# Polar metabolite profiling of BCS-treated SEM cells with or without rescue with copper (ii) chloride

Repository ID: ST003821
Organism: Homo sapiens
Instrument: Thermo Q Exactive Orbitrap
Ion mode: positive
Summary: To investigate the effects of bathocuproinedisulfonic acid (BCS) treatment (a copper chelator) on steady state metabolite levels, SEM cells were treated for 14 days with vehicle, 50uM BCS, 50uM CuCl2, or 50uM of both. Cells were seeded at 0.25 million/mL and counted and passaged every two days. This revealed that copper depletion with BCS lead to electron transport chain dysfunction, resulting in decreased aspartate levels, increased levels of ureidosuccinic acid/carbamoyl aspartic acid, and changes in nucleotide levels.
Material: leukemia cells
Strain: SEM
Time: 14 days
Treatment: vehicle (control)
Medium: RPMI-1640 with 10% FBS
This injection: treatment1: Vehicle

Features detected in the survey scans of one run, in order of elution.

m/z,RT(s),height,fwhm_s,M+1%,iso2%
143.995,509,8.4e4,12,-,-
141.051,509,6.9e4,11,-,-
314.084,510,3.2e5,11,-,-
666.129,510,3.1e5,12,25,-
301.031,510,1.3e5,9,-,-
185.963,510,1.3e5,11,-,-
308.133,510,1.0e5,8,-,-
302.243,510,9.1e4,12,-,-
193.155,510,8.0e4,16,-,-
281.106,510,7.2e4,8,-,-
129.139,510,6.8e4,12,-,-
75.055,510,6.1e4,8,-,-
247.140,512,5.1e5,13,-,-
275.124,513,1.3e5,9,-,-
398.063,513,1.1e5,15,-,-
158.092,513,5.9e4,11,-,-
231.047,515,3.2e5,7,-,-
183.076,515,2.3e5,19,-,-
191.103,515,1.6e5,12,-,-
563.108,515,1.4e5,10,-,-
347.057,515,1.2e5,19,-,-
367.092,515,1.1e5,13,-,-
95.060,515,8.0e4,16,-,-
188.128,515,7.0e4,12,-,-
200.165,515,6.6e4,13,-,-
293.010,516,7.4e5,19,-,-
332.094,516,6.3e5,10,-,-
211.019,516,4.9e5,21,-,-
370.986,516,1.9e5,9,-,-
205.118,516,1.7e5,12,-,-
302.086,516,1.6e5,12,-,-
187.108,516,1.6e5,12,-,-
153.066,516,1.3e5,36,-,-
226.993,516,1.3e5,19,-,-
346.123,516,1.3e5,7,-,-
308.984,516,1.2e5,16,-,-
348.068,516,1.2e5,9,-,-
382.133,516,9.1e4,12,-,-
400.241,516,6.4e4,15,-,-
192.087,518,5.0e5,16,-,-
274.092,518,4.8e5,16,16,-
255.058,518,2.8e5,13,-,-
100.112,518,2.6e5,36,-,-
467.042,518,2.4e5,7,-,-
292.014,518,1.9e5,19,-,-
142.134,518,1.5e5,39,-,-
415.083,518,1.2e5,13,-,-
466.046,518,1.2e5,19,-,-
377.052,518,1.2e5,15,-,-
273.072,518,1.0e5,15,-,-
237.107,518,9.4e4,19,-,-
366.031,518,9.0e4,24,-,-
173.165,518,7.2e4,12,-,-
197.056,519,5.5e5,10,-,-
288.055,519,5.1e5,19,-,-
106.086,519,4.1e5,33,-,-
185.056,519,3.9e5,12,-,-
176.092,519,1.5e5,25,-,-
441.170,519,1.4e5,6,-,-
462.087,519,1.3e5,7,-,-
143.118,519,8.9e4,18,-,-
289.102,519,5.9e4,9,-,-
124.073,520,4.7e5,10,-,-
459.149,520,3.6e5,7,-,-
305.067,520,3.1e5,10,-,-
167.045,520,2.8e5,10,-,-
407.108,520,2.3e5,9,-,-
149.034,520,1.4e5,9,-,-
124.079,520,1.4e5,7,-,-
297.134,520,1.3e5,76,-,-
95.102,520,1.1e5,21,-,-
161.107,520,9.7e4,64,-,-
198.185,520,7.6e4,25,-,-
109.101,520,6.9e4,10,-,-
203.062,520,6.8e4,18,-,-
465.155,522,6.8e5,9,-,-
379.043,522,6.7e5,9,-,-
357.117,522,6.5e5,9,-,-
379.029,522,5.3e5,9,-,-
374.073,522,3.2e5,9,-,-
464.159,522,2.8e5,6,-,-
393.101,522,2.5e5,10,-,-
475.016,522,2.2e5,9,-,-
303.081,522,2.1e5,9,-,-
378.046,522,1.7e5,7,-,-
470.061,522,1.7e5,6,-,-
536.108,522,1.6e5,7,-,-
323.077,522,1.6e5,7,-,-
328.112,522,1.5e5,9,-,-
476.105,522,1.3e5,7,-,-
366.131,522,1.2e5,7,-,-
127.080,522,1.1e5,9,-,-
524.160,522,1.1e5,6,-,-
371.048,522,9.9e4,7,-,-
788.609,522,9.7e4,12,-,-
251.000,522,9.0e4,22,-,-
317.180,522,8.6e4,13,-,-
133.063,523,6.9e5,12,-,-
385.051,523,5.3e5,13,-,-
362.073,523,4.8e5,12,-,-
149.044,523,4.5e5,9,-,-
290.134,523,4.1e5,9,-,-
196.064,523,3.8e5,10,-,-
471.149,523,3.4e5,9,-,-
184.081,523,3.4e5,10,-,-
397.039,523,3.0e5,10,-,-
537.103,523,3.0e5,9,-,-
156.077,523,2.4e5,13,-,-
392.084,523,2.3e5,7,-,-
331.001,523,2.2e5,134,-,-
521.119,523,1.9e5,12,-,-
384.054,523,1.8e5,10,-,-
179.037,523,1.7e5,6,-,-
612.976,523,1.7e5,10,-,-
244.092,523,1.5e5,10,-,-
401.024,523,1.3e5,13,-,-
332.146,523,1.2e5,12,-,-
226.071,523,1.2e5,34,-,-
131.331,523,1.2e5,7,-,-
357.059,523,1.2e5,10,-,-
233.113,523,1.0e5,25,-,-
98.983,523,9.8e4,10,-,-
173.092,523,8.8e4,16,-,-
193.002,523,8.1e4,30,-,-
267.084,523,7.5e4,36,-,-
172.024,523,6.8e4,24,-,-
390.059,525,4.3e5,15,-,-
343.152,525,4.0e5,15,-,-
306.098,525,3.2e5,10,-,-
401.212,525,1.5e5,13,-,-
132.806,525,1.3e5,10,-,-
175.090,525,1.2e5,76,-,-
356.072,525,1.0e5,18,-,-
204.044,525,1.0e5,30,-,-
434.141,525,1.0e5,7,-,-
426.123,525,9.7e4,10,-,-
141.091,525,8.7e4,40,-,-
132.085,526,2.8e5,7,-,-
430.134,526,2.0e5,12,-,-
375.197,526,2.0e5,15,-,-
168.065,526,1.4e5,22,-,-
395.013,526,1.2e5,16,-,-
200.164,526,1.1e5,48,-,-
445.176,526,1.1e5,19,-,-
228.232,526,1.1e5,68,-,-
71.072,526,8.3e4,10,-,-
114.066,526,7.7e4,10,-,-
251.124,528,4.4e5,15,-,-
565.996,528,3.3e5,12,-,-
133.073,528,3.1e5,10,-,-
98.984,528,2.7e5,13,-,-
438.219,528,1.6e5,18,-,-
172.152,528,1.6e5,80,-,-
287.058,528,1.5e5,18,-,-
302.134,528,1.1e5,18,-,-
681.476,528,1.1e5,42,-,-
309.129,528,8.9e4,6,-,-
286.248,528,8.7e4,10,-,-
165.090,528,8.4e4,10,-,-
89.071,528,7.7e4,24,-,-
91.054,528,6.9e4,36,-,-
253.179,528,6.7e4,15,-,-
259.107,529,6.4e5,13,-,-
432.142,529,4.2e5,10,-,-
135.095,529,2.7e5,10,-,-
454.124,529,1.6e5,7,-,-
536.165,529,1.4e5,129,-,-
198.040,529,1.1e5,6,-,-
211.096,529,1.1e5,16,-,-
212.164,529,1.1e5,16,-,-
246.086,529,9.7e4,19,-,-
287.075,529,9.3e4,15,-,-
428.019,529,8.7e4,40,-,-
362.107,529,6.1e4,12,-,-
296.065,531,4.1e5,9,-,-
133.074,531,3.3e5,13,-,-
164.092,531,2.9e5,16,-,-
86.096,531,2.0e5,10,-,-
515.212,531,1.9e5,6,-,-
676.057,531,1.9e5,9,-,-
116.107,531,1.5e5,15,-,-
190.050,531,1.3e5,77,-,-
170.117,531,1.2e5,74,-,-
221.018,531,1.2e5,9,-,-
469.196,531,1.1e5,6,-,-
168.123,531,8.7e4,68,-,-
167.107,531,8.7e4,45,-,-
120.044,531,8.4e4,13,-,-
156.102,531,7.5e4,13,-,-
232.101,531,7.5e4,10,-,-
142.123,531,7.0e4,24,-,-
362.156,531,6.9e4,16,-,-
240.099,531,6.7e4,7,-,-
284.105,532,3.8e5,9,-,-
294.108,532,3.3e5,12,-,-
258.087,532,2.5e5,13,-,-
316.161,532,1.8e5,6,-,-
414.063,532,1.6e5,12,-,-
71.073,532,1.6e5,12,-,-
256.108,532,1.5e5,12,-,-
302.243,532,1.2e5,42,-,-
260.135,532,1.1e5,12,-,-
290.268,532,1.1e5,68,-,-
391.062,532,1.1e5,9,-,-
313.175,532,1.0e5,15,-,-
283.109,532,1.0e5,10,-,-
193.159,532,9.8e4,65,-,-
198.149,532,9.7e4,65,-,-
352.320,532,7.6e4,7,-,-
286.091,532,6.9e4,9,-,-
137.096,532,6.2e4,13,-,-
362.083,534,6.1e5,10,-,-
175.072,534,2.4e5,10,-,-
361.086,534,1.5e5,10,-,-
205.086,534,1.4e5,76,-,-
243.097,534,1.3e5,21,-,-
169.086,534,8.6e4,39,-,-
345.075,535,2.2e5,19,-,-
499.215,535,1.4e5,9,-,-
452.320,535,1.2e5,68,-,-
581.008,535,9.8e4,7,-,-
396.197,535,7.9e4,39,-,-
219.077,535,7.4e4,6,-,-
127.020,535,6.7e4,12,-,-
666.129,537,7.5e5,12,32,-
137.071,537,3.8e5,22,-,-
230.113,537,3.7e5,12,-,-
301.065,537,1.1e5,10,-,-
95.060,537,1.0e5,48,-,-
361.049,537,7.3e4,10,-,-
206.066,537,6.9e4,18,-,-
345.055,538,2.8e5,13,-,-
186.087,538,1.9e5,16,-,-
212.103,538,1.6e5,12,-,-
182.052,538,8.5e4,9,-,-
273.072,538,7.8e4,13,-,-
543.977,538,7.4e4,10,-,-
173.056,540,6.4e5,10,-,-
773.069,540,4.2e5,9,-,-
523.047,540,4.2e5,9,-,-
167.048,540,3.5e5,12,-,-
405.208,540,3.0e5,12,-,-
312.092,540,3.0e5,30,-,-
291.082,540,2.7e5,15,-,-
501.065,540,1.9e5,7,-,-
72.081,540,1.9e5,15,-,-
194.052,540,1.8e5,10,-,-
127.021,540,1.4e5,10,-,-
775.066,540,1.4e5,6,-,-
273.018,540,1.3e5,10,-,-
236.076,540,1.1e5,15,-,-
484.105,540,1.0e5,7,-,-
268.102,540,9.8e4,36,-,-
217.129,540,8.8e4,7,-,-
525.044,540,8.2e4,7,-,-
276.195,540,8.1e4,39,-,-
239.128,540,7.9e4,9,-,-
275.087,541,5.7e5,16,13,-
398.031,541,4.6e5,10,-,-
339.107,541,3.3e5,9,-,-
143.048,541,1.9e5,12,-,-
376.049,541,1.7e5,7,-,-
108.011,541,1.6e5,12,-,-
420.014,541,1.3e5,9,-,-
326.011,541,9.3e4,9,-,-
234.149,541,9.3e4,46,-,-
539.021,541,8.4e4,9,-,-
230.044,541,7.4e4,6,-,-
795.052,541,6.8e4,7,-,-
88.112,543,4.1e5,18,-,-
110.027,543,1.7e5,9,-,-
127.112,544,9.0e4,31,-,-
217.107,544,8.4e4,46,-,-
172.097,544,7.8e4,28,-,-
136.105,544,6.3e4,10,-,-
177.160,546,4.5e5,80,-,-
316.126,546,3.9e5,9,-,-
130.058,546,3.1e5,12,-,-
518.256,546,2.5e5,82,26,-
441.269,546,1.4e5,27,-,-
192.040,546,1.4e5,16,-,-
254.108,546,1.3e5,65,-,-
185.960,546,1.2e5,12,-,-
374.129,546,1.1e5,9,-,-
211.169,546,1.0e5,68,-,-
112.076,546,9.5e4,52,-,-
181.122,546,8.6e4,15,-,-
210.100,546,7.0e4,34,-,-
367.003,546,6.4e4,15,-,-
190.199,547,4.1e5,24,-,-
173.044,547,2.3e5,12,-,-
316.054,547,1.7e5,9,-,-
95.102,547,1.4e5,16,-,-
304.247,547,1.4e5,56,-,-
117.091,547,1.4e5,67,-,-
247.087,547,1.2e5,22,-,-
112.039,547,9.0e4,40,-,-
109.101,547,7.4e4,28,-,-
169.122,547,6.8e4,21,-,-
151.048,549,6.2e5,12,-,-
185.032,549,5.0e5,12,-,-
191.040,549,4.9e5,12,-,-
358.163,549,3.1e5,12,-,-
315.127,549,2.1e5,9,-,-
315.114,549,2.0e5,7,-,-
281.139,549,1.7e5,83,-,-
210.072,549,1.5e5,9,-,-
139.112,549,1.4e5,52,-,-
129.147,549,1.4e5,24,-,-
73.789,549,1.3e5,13,-,-
218.113,549,1.3e5,30,-,-
115.095,549,1.2e5,70,-,-
457.303,549,1.0e5,43,-,-
279.093,549,9.6e4,24,-,-
316.176,549,9.4e4,45,-,-
102.091,549,8.8e4,22,-,-
537.166,549,7.9e4,24,-,-
156.138,549,7.4e4,25,-,-
123.117,549,7.0e4,19,-,-
328.010,549,7.0e4,36,-,-
205.129,550,6.6e5,13,-,-
225.053,550,3.8e5,15,-,-
152.032,550,3.3e5,10,-,-
85.052,550,1.7e5,13,-,-
358.367,550,1.6e5,71,-,-
377.201,550,1.4e5,13,-,-
445.381,550,1.3e5,79,-,-
73.065,550,1.2e5,41,-,-
75.031,550,9.4e4,10,-,-
266.063,550,9.4e4,36,-,-
127.075,550,7.5e4,19,-,-
188.092,550,7.4e4,15,-,-
81.045,550,6.7e4,24,-,-
131.047,552,6.4e5,15,-,-
239.149,552,1.8e5,101,-,-
215.074,552,1.4e5,31,-,-
311.178,552,1.2e5,28,-,-
159.113,552,1.2e5,33,-,-
129.332,552,1.1e5,12,-,-
130.773,552,1.1e5,9,-,-
270.116,552,1.1e5,40,-,-
139.075,552,8.3e4,45,-,-
332.561,553,7.3e5,10,-,-
123.055,553,6.5e5,13,-,-
136.062,553,4.3e5,15,-,-
73.790,553,3.1e5,9,-,-
461.357,553,2.1e5,85,-,-
228.098,553,1.8e5,15,-,-
542.069,553,1.5e5,9,-,-
428.034,553,1.2e5,12,-,-
333.063,553,1.2e5,13,-,-
809.516,553,1.2e5,13,-,-
207.014,553,1.0e5,9,-,-
209.077,553,9.1e4,16,-,-
156.102,553,8.0e4,19,-,-
139.018,553,7.3e4,28,-,-
219.174,553,7.3e4,21,-,-
686.092,555,5.9e5,10,27,-
220.081,555,2.6e5,10,-,-
724.078,555,9.7e4,10,-,-
301.098,555,9.6e4,6,-,-
153.066,555,8.8e4,22,-,-
522.251,555,8.7e4,13,-,-
445.176,555,8.5e4,30,-,-
178.122,555,8.3e4,18,-,-
209.154,555,8.0e4,40,-,-
186.076,555,6.2e4,13,-,-
73.901,555,6.1e4,6,-,-
190.119,556,2.5e5,12,-,-
178.159,556,2.4e5,173,-,-
133.055,556,1.9e5,12,-,-
347.057,556,1.9e5,19,-,-
235.634,556,1.5e5,10,-,-
389.177,556,1.4e5,9,-,-
383.216,556,1.2e5,21,-,-
243.097,556,9.8e4,15,-,-
173.092,556,9.3e4,15,-,-
327.077,556,6.2e4,13,-,-
247.093,557,2.6e5,12,-,-
74.023,557,2.2e5,12,-,-
335.081,557,1.7e5,43,-,-
272.171,557,1.6e5,22,-,-
457.129,557,1.4e5,7,-,-
304.161,557,8.9e4,9,-,-
186.087,557,7.5e4,12,-,-
214.099,557,6.9e4,7,-,-
119.086,557,6.5e4,10,-,-
285.069,559,3.9e5,10,-,-
188.103,559,3.0e5,25,-,-
287.083,559,1.9e5,10,-,-
144.077,559,1.7e5,28,-,-
309.065,559,1.0e5,9,-,-
192.998,559,9.4e4,12,-,-
171.017,560,3.2e5,13,-,-
134.058,560,2.1e5,12,-,-
222.061,560,1.1e5,16,-,-
286.248,560,9.2e4,9,-,-
141.066,560,8.4e4,13,-,-
254.086,560,7.8e4,15,-,-
125.076,560,6.2e4,10,-,-
